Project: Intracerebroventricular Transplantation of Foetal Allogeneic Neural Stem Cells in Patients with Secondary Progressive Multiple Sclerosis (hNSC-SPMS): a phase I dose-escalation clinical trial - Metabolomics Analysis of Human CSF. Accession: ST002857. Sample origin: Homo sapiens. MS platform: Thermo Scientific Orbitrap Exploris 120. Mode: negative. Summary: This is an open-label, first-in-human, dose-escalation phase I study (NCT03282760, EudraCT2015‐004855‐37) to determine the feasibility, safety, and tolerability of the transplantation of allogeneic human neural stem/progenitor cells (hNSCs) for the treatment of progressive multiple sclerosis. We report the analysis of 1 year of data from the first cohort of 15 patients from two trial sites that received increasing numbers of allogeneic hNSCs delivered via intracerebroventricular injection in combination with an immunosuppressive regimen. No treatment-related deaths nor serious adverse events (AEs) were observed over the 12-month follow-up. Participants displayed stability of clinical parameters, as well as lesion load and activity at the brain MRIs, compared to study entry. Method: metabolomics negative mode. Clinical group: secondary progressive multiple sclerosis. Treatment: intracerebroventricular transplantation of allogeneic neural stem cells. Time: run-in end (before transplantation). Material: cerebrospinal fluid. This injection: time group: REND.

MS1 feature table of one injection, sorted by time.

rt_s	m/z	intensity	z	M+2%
41	555.077	4.3e5	-	-
41	235.020	3.7e5	-	-
41	484.977	3.3e5	-	-
41	133.051	2.8e5	-	-
41	98.025	2.7e5	-	-
41	552.990	1.5e5	-	-
41	154.062	8.9e5	-	-
41	197.032	8.9e5	-	-
41	121.051	5.9e5	-	-
41	413.053	3.4e5	-	-
41	806.987	2.7e5	-	-
41	495.056	2.2e5	-	-
41	317.023	2.1e5	-	-
41	888.990	2.0e5	-	-
41	480.991	2.0e5	-	-
42	249.047	3.2e5	-	-
42	236.065	2.2e5	-	-
42	233.030	1.3e6	-	-
42	197.043	1.2e6	-	-
42	165.077	1.2e6	-	-
42	201.035	1.2e6	-	-
42	226.996	9.9e5	-	-
42	85.030	9.7e5	-	-
42	68.996	9.0e5	-	-
42	337.015	7.7e5	-	-
42	245.064	7.0e5	-	-
42	184.059	6.5e5	-	-
42	327.130	5.6e5	-	-
42	245.078	5.5e5	-	-
42	194.989	4.3e5	-	-
42	83.014	4.2e5	-	-
42	458.100	3.9e5	-	-
42	157.087	3.3e5	-	-
42	183.027	3.2e5	-	-
42	398.987	2.7e5	-	-
42	430.068	1.7e5	-	-
42	142.999	1.1e6	-	-
42	145.014	9.0e5	-	-
42	255.012	8.3e5	-	-
42	376.097	6.9e5	-	-
42	353.072	3.1e5	-	-
42	546.962	3.0e5	-	-
42	672.991	2.4e5	-	-
42	171.103	2.2e5	-	-
43	164.072	1.3e6	-	-
43	495.006	1.1e6	1	-
43	246.075	5.1e5	-	-
43	124.002	3.6e5	-	-
43	100.934	3.1e5	-	-
43	740.003	2.2e5	-	-
43	628.965	1.9e5	-	-
43	591.025	1.0e6	1	-
43	553.988	3.8e5	-	-
43	370.992	3.5e5	-	-
43	524.996	3.5e5	-	-
43	661.970	3.1e5	-	-
43	130.944	2.6e5	-	-
43	754.973	2.5e5	-	-
43	303.005	1.4e6	-	-
43	385.008	1.4e6	-	-
43	248.997	1.3e6	-	-
43	696.989	1.1e6	-	-
43	518.967	9.9e5	-	-
43	600.971	8.0e5	-	-
43	642.981	7.8e5	-	-
43	778.992	6.9e5	-	-
43	599.962	6.6e5	-	-
43	436.964	6.4e5	-	-
43	467.011	6.1e5	-	-
43	666.943	5.3e5	-	-
43	681.963	4.9e5	-	-
43	587.476	4.4e5	-	-
43	167.044	4.3e5	-	-
43	682.974	4.3e5	-	-
43	316.984	3.9e5	-	-
43	221.002	3.7e5	-	-
43	577.010	3.4e5	-	-
43	830.948	3.4e5	-	-
43	635.963	3.1e5	-	-
43	712.963	3.0e5	-	-
43	525.016	2.7e5	-	-
43	764.977	2.7e5	-	-
43	750.980	2.6e5	-	-
43	590.989	2.1e5	-	-
43	382.956	2.1e5	-	-
43	936.912	2.1e5	-	-
43	640.936	1.8e5	-	-
43	633.450	1.6e5	2	-
43	673.028	1.6e5	-	-
43	534.941	1.3e5	-	-
43	638.947	1.3e6	-	-
43	739.000	1.0e6	-	-
43	844.964	8.2e5	-	-
43	926.967	5.0e5	-	-
43	673.950	4.4e5	-	-
43	567.027	4.0e5	-	-
43	655.958	3.9e5	1	-
43	706.935	3.4e5	-	-
43	464.959	3.2e5	-	-
43	288.989	3.2e5	-	-
43	572.975	3.2e5	-	-
43	386.943	3.1e5	-	-
43	408.969	2.8e5	-	-
43	734.947	2.6e5	-	-
43	870.940	2.5e5	-	-
43	736.924	2.3e5	-	-
43	494.949	2.3e5	-	-
43	860.995	2.2e5	-	-
43	549.014	2.2e5	-	-
43	702.971	2.2e5	-	-
43	627.934	2.2e5	-	-
43	613.960	2.0e5	-	-
43	326.966	1.9e5	-	-
43	894.901	1.8e5	-	-
43	127.038	1.8e5	-	-
43	779.914	1.8e5	-	-
43	443.013	1.7e5	-	-
43	740.979	1.6e5	-	-
43	594.948	1.6e5	-	-
43	234.981	1.3e5	-	-
44	75.009	1.1e6	-	-
44	624.932	4.0e5	-	-
44	708.941	3.0e5	-	-
44	582.922	2.1e5	-	-
44	600.464	2.0e5	-	-
44	654.979	1.9e5	-	-
44	900.929	1.8e5	-	-
44	452.996	1.7e5	-	-
44	760.885	1.7e5	-	-
44	546.979	1.6e5	-	-
44	553.960	1.6e5	-	-
44	952.944	1.5e5	-	-
44	161.100	1.4e5	-	-
44	182.989	8.5e5	-	-
44	354.961	5.9e5	-	-
44	908.918	4.6e5	1	-
44	142.996	4.5e5	-	-
44	576.952	3.2e5	-	-
44	462.116	1.9e5	-	-
44	585.965	1.7e5	-	-
44	885.961	1.6e5	-	-
44	597.946	1.4e5	-	-
44	346.019	1.2e6	1	-
44	720.950	1.1e6	-	-
44	606.971	9.6e5	2	-
44	314.969	9.3e5	-	-
44	508.964	7.3e5	-	-
44	591.947	6.6e5	-	-
44	536.948	6.1e5	-	-
44	640.964	4.6e5	-	-
44	950.928	4.4e5	-	-
44	538.965	4.4e5	-	-
44	278.986	3.5e5	-	-
44	669.479	3.2e5	-	-
44	490.972	3.0e5	-	-
44	653.446	3.0e5	-	-
44	369.980	2.6e5	-	-
44	525.469	2.5e5	-	-
44	654.921	2.5e5	-	-
44	658.976	2.2e5	-	-
44	332.003	2.2e5	-	-
44	611.437	2.1e5	-	-
44	596.937	2.1e5	-	-
44	660.956	1.7e5	-	-
44	84.991	1.3e6	-	-
44	620.968	5.1e5	-	-
44	594.990	4.7e5	-	-
44	664.925	4.3e5	-	-
44	716.899	3.7e5	1	-
44	615.990	3.6e5	-	-
44	573.956	3.6e5	-	-
44	798.903	3.4e5	-	-
44	603.928	3.4e5	-	-
44	966.959	2.8e5	-	-
44	850.875	2.6e5	-	-
44	495.946	2.5e5	-	-
44	701.456	2.4e5	-	-
44	572.918	2.0e5	-	-
44	599.934	1.9e5	-	-
44	138.999	1.8e5	-	-
44	346.974	1.8e5	-	-
45	483.966	3.6e5	-	-
45	558.455	2.5e5	-	-
45	869.929	2.5e5	-	-
45	580.468	2.5e5	-	-
45	587.980	2.3e5	-	-
45	662.909	5.4e5	-	-
45	644.929	4.5e5	-	-
45	652.944	4.2e5	-	-
45	757.901	3.1e5	1	-
45	794.909	2.7e5	-	-
45	880.906	2.1e5	-	-
45	505.473	2.0e5	-	-
45	570.436	1.9e5	-	-
45	244.963	1.8e5	-	-
45	618.951	1.0e6	-	-
45	584.939	4.9e5	-	-
45	728.880	4.7e5	-	-
45	599.457	3.9e5	-	-
45	577.921	2.5e5	-	-
